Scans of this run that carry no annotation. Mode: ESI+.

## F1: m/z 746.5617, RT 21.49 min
MAJOR, 40-100%: 184.0741, 605.5435
MODERATE, 10-40%: 604.5398
MINOR, 0-10%: 176.9934, 185.0777, 265.2539, 266.2574, 603.5385

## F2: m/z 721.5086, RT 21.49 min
MAJOR, 40-100%: 184.0740
MODERATE, 10-40%: 185.0774, 280.3005, 281.3038

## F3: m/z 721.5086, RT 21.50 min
MAJOR, 40-100%: 184.0308, 280.3188, 580.6630
MODERATE, 10-40%: 185.0862, 579.6078, 661.5344
MINOR, 0-10%: 283.3288, 439.3159, 480.5219, 538.5745, 578.5447, 662.6120, 663.2575, 663.8970, 678.5474, 702.6830

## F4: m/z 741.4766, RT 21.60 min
MAJOR, 40-100%: 379.2823, 380.2354, 570.6089, 600.6051
MODERATE, 10-40%: 362.2948, 363.4103, 378.3491, 381.3870, 599.6976, 681.6038, 682.5576, 697.5508, 698.5353, 722.8416, 723.6954
MINOR, 0-10%: 269.8405, 361.3148, 436.3158

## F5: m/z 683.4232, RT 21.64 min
MAJOR, 40-100%: 579.6664
MODERATE, 10-40%: 557.3060, 605.3828
MINOR, 0-10%: 453.2720, 479.2873

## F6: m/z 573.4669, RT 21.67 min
MAJOR, 40-100%: 337.3510, 406.8600, 515.5425, 555.4626, 556.5307
MODERATE, 10-40%: 125.0873, 161.0622, 269.1074, 277.2857, 327.0433, 345.0880, 349.2185, 379.3573, 384.3086, 405.3630, 438.4280, 450.3286, 541.6466

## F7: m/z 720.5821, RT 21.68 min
MAJOR, 40-100%: 184.0739
MODERATE, 10-40%: 185.0775, 720.5845
MINOR, 0-10%: 186.0783

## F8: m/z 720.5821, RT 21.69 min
MAJOR, 40-100%: 184.0315
MODERATE, 10-40%: 185.0216, 186.0185
MINOR, 0-10%: 479.4237, 480.3566

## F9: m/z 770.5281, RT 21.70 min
MAJOR, 40-100%: 629.5938
MODERATE, 10-40%: 183.9998, 628.6887
MINOR, 0-10%: 711.4830

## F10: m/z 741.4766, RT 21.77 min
MAJOR, 40-100%: 600.5834
MODERATE, 10-40%: 681.5227, 682.5612
MINOR, 0-10%: 599.7410

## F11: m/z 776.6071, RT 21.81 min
MAJOR, 40-100%: 184.0618
MODERATE, 10-40%: 185.0358, 392.2958
MINOR, 0-10%: 186.0700, 385.3114

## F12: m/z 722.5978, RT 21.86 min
MAJOR, 40-100%: 184.0741
MODERATE, 10-40%: 185.0777, 186.0785

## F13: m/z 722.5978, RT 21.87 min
MAJOR, 40-100%: 183.9751
MODERATE, 10-40%: 184.9787, 185.9867

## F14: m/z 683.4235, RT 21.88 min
MAJOR, 40-100%: 557.2469, 579.3585
MODERATE, 10-40%: 605.3607
MINOR, 0-10%: 453.2356, 479.2062

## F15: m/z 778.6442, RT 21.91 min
MAJOR, 40-100%: 390.2529, 392.2802, 393.2402, 394.2271
MODERATE, 10-40%: 385.2372, 386.2478, 387.2427, 389.2663, 760.5538
MINOR, 0-10%: 637.4987

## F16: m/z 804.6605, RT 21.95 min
MAJOR, 40-100%: 619.6327, 663.5238, 745.8073, 746.7264, 761.4865
MODERATE, 10-40%: 184.0085, 419.2444, 420.3682, 483.3920, 504.2834, 619.0253, 624.4455, 655.4609, 669.2678, 774.5060, 786.4401, 787.3448, 795.5132

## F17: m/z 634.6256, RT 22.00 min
MAJOR, 40-100%: 282.2835, 308.3230
MODERATE, 10-40%: 310.3440, 336.3701
MINOR, 0-10%: 617.5181

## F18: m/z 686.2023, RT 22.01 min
MAJOR, 40-100%: 149.0452, 356.0716, 357.0692, 358.0695, 359.0295, 360.0302, 361.0273, 362.0277
MODERATE, 10-40%: 221.0852, 225.0435, 239.0958, 342.0190, 343.0174, 355.0708, 430.0916, 431.0892, 432.0889, 613.5684

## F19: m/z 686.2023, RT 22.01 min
MAJOR, 40-100%: 430.1230, 431.0926, 432.0746
MODERATE, 10-40%: 341.0231, 342.0424, 343.0301, 344.0432, 355.0664, 356.0996, 357.0872, 358.0796, 429.1288, 613.6086, 614.7081
MINOR, 0-10%: 336.3964

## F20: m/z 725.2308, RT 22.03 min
MAJOR, 40-100%: 311.3017, 681.6567
MODERATE, 10-40%: 184.1655, 364.1484, 365.3340, 401.4057, 509.7349, 563.8716, 566.2057, 585.8669, 601.5439, 602.9590, 627.5756, 666.4847, 682.6474, 706.7391, 716.6608
MINOR, 0-10%: 707.8684

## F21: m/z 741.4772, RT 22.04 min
MAJOR, 40-100%: 364.4065, 378.3390, 379.2933, 600.6456, 682.6245, 723.7087
MODERATE, 10-40%: 308.2197, 363.3918, 365.3767, 390.2964, 391.3345, 431.7664, 599.7831, 671.1623, 680.7753, 681.6574, 736.9333
MINOR, 0-10%: 698.6165

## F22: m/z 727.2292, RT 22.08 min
MAJOR, 40-100%: 364.2607, 365.2829
MODERATE, 10-40%: 363.3405, 683.4800, 708.6348, 709.6564
MINOR, 0-10%: 335.3803, 392.3341, 393.3700, 573.5752

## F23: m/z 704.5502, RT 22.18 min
MAJOR, 40-100%: 339.2900, 340.2935, 341.2965
MODERATE, 10-40%: 267.2881, 365.2655
MINOR, 0-10%: 95.0858, 109.1014, 121.1013, 130.0986, 266.2863, 268.2939, 308.2958, 312.2626, 314.2781, 322.3112, 364.2631, 366.2668

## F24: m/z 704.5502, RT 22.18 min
MAJOR, 40-100%: 364.2614, 365.2373, 366.2263, 686.5235
MODERATE, 10-40%: 339.2760, 340.2855, 341.2765, 563.5062
MINOR, 0-10%: 391.2402, 392.2914, 393.3295, 394.3235

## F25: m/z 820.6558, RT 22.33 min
MAJOR, 40-100%: 762.6512
MODERATE, 10-40%: 183.9864, 635.6401, 679.4980, 761.5865
MINOR, 0-10%: 678.3482, 719.5943, 760.6367, 802.6696

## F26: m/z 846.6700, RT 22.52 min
MAJOR, 40-100%: 661.6073
MODERATE, 10-40%: 283.2527, 309.3072, 662.2155, 705.6644, 788.4370, 830.7180
MINOR, 0-10%: 184.0939

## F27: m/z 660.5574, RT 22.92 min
MAJOR, 40-100%: 313.2355, 341.2845, 643.5591
MODERATE, 10-40%: 285.2282, 353.3357, 359.1957, 625.6387
MINOR, 0-10%: 267.1534, 308.3763, 336.3978, 387.3237, 642.6632

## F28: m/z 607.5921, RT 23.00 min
MAJOR, 40-100%: 572.6788, 590.5947
MODERATE, 10-40%: 299.2317, 300.3068, 301.2521, 346.2947, 347.3397, 348.3677
MINOR, 0-10%: 551.3417, 570.7034, 571.7054, 589.6380

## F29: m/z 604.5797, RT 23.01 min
MAJOR, 40-100%: 299.2498, 345.3375, 569.5837, 587.6137
MINOR, 0-10%: 568.6935, 586.6589

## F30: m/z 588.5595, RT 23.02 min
MAJOR, 40-100%: 299.2389, 346.3472, 570.6022
MODERATE, 10-40%: 225.2107, 243.2227, 272.3091, 290.2618, 569.6324
MINOR, 0-10%: 300.2676, 345.3819, 568.5714

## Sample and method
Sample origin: Homo sapiens
MS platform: LTQ Orbitrap Velos
Sample: treatment: SARS-CoV-2 infection (USA-WA1/2020); strain: HEK293T-ACE2; material: cells
Data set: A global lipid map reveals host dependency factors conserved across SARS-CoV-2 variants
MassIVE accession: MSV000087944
